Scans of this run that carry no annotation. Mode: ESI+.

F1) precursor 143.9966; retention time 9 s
60.9868 2
71.9521 1
78.9971 4
84.9377 1
84.9597 100
97.0073 15
102.0128 2
102.9481 4
102.9700 16
120.0234 44
120.9806 5
121.9660 8
122.0190 63
125.9859 2

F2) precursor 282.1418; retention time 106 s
73.0707 5
189.8868 5
264.0173 11
282.1411 100

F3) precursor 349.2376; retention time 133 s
70.0655 13
84.0809 8
86.0966 14
107.0853 10
129.1017 7
147.1160 10
152.0372 8
157.0978 10
173.1289 8
229.7664 7
241.1939 7
263.1372 7
301.2158 10
349.2367 100

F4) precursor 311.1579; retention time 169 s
79.0967 4
125.0656 4
225.1093 55
311.1564 100

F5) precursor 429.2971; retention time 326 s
75.0265 11
107.0856 6
133.1005 5
161.1322 5
223.1742 5
285.2215 6
411.3203 6
429.2950 100

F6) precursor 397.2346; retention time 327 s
53.2796 5
64.7385 5
66.8553 5
75.2549 5
95.5142 6
105.0714 6
151.3569 6
397.2338 100

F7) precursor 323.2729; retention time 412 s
81.0699 9
95.0852 11
107.0855 6
109.1015 5
121.1007 7
135.1622 6
149.1331 8
159.1158 7
172.2091 6
201.1636 6
213.1645 11
323.2752 100

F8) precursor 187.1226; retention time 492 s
83.0853 4
88.0215 23
122.9643 17
171.0549 3
187.1226 100

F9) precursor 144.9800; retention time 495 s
62.9294 20
103.9553 12
120.9649 2
121.9659 100
144.9817 4

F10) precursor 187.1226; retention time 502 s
83.0856 3
88.0216 23
122.9648 11
145.9798 2
187.1227 100

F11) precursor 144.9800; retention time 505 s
62.9294 19
103.9554 12
121.9660 100
144.9819 4

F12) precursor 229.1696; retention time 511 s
71.9768 3
229.1696 100

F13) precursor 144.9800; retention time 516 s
62.9294 19
80.9399 1
103.9554 13
121.9660 100
144.9819 5

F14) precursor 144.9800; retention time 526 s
62.9294 19
103.9554 12
120.9649 1
121.9659 100
144.9820 4

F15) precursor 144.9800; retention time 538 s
62.9294 19
103.9554 12
120.9645 2
121.9660 100
144.9820 5

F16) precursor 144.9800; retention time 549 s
62.9294 18
103.9555 13
120.9649 2
121.9660 100
144.9816 4

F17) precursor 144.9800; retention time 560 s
62.9293 18
103.9554 13
120.9647 2
121.9659 100
144.9818 4

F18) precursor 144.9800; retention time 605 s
62.9294 19
103.9555 11
120.9649 3
121.9660 100
144.9820 4

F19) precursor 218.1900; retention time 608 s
135.9257 6
218.1905 100

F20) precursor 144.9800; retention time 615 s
62.9293 17
103.9555 13
120.9647 1
121.9659 100
144.9822 5

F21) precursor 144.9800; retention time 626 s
62.9293 19
103.9553 11
120.9646 1
121.9659 100
144.9819 5

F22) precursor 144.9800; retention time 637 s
62.9293 19
103.9554 13
121.9659 100
144.9818 5

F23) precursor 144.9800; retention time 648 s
62.9294 18
103.9555 11
121.9660 100
144.9820 4

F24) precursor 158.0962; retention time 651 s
74.0507 3
90.9765 36
102.0912 12
117.9591 5
158.0961 100

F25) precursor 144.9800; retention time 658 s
62.9294 19
103.9555 12
121.9660 100
122.9697 1
144.9821 4

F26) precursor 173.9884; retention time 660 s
69.9816 44
84.0519 48
93.0442 57
132.0804 100
143.9582 53

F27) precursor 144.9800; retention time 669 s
62.9294 20
103.9555 15
121.9660 100
144.9822 3

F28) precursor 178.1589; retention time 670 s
134.0421 2
178.1588 100

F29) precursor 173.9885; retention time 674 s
73.9022 40
118.9672 55
132.0805 100

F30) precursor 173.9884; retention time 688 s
74.0049 36
132.0804 100

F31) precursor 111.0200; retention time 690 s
69.0451 40
70.0654 100

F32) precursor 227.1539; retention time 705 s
90.9765 100
158.9637 10
227.1534 96

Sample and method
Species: Rattus
MS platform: Q Exactive
Preparation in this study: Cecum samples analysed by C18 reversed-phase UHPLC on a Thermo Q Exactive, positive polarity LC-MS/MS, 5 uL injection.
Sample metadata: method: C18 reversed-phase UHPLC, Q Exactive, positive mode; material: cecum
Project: SEED - Rat Cecum
MassIVE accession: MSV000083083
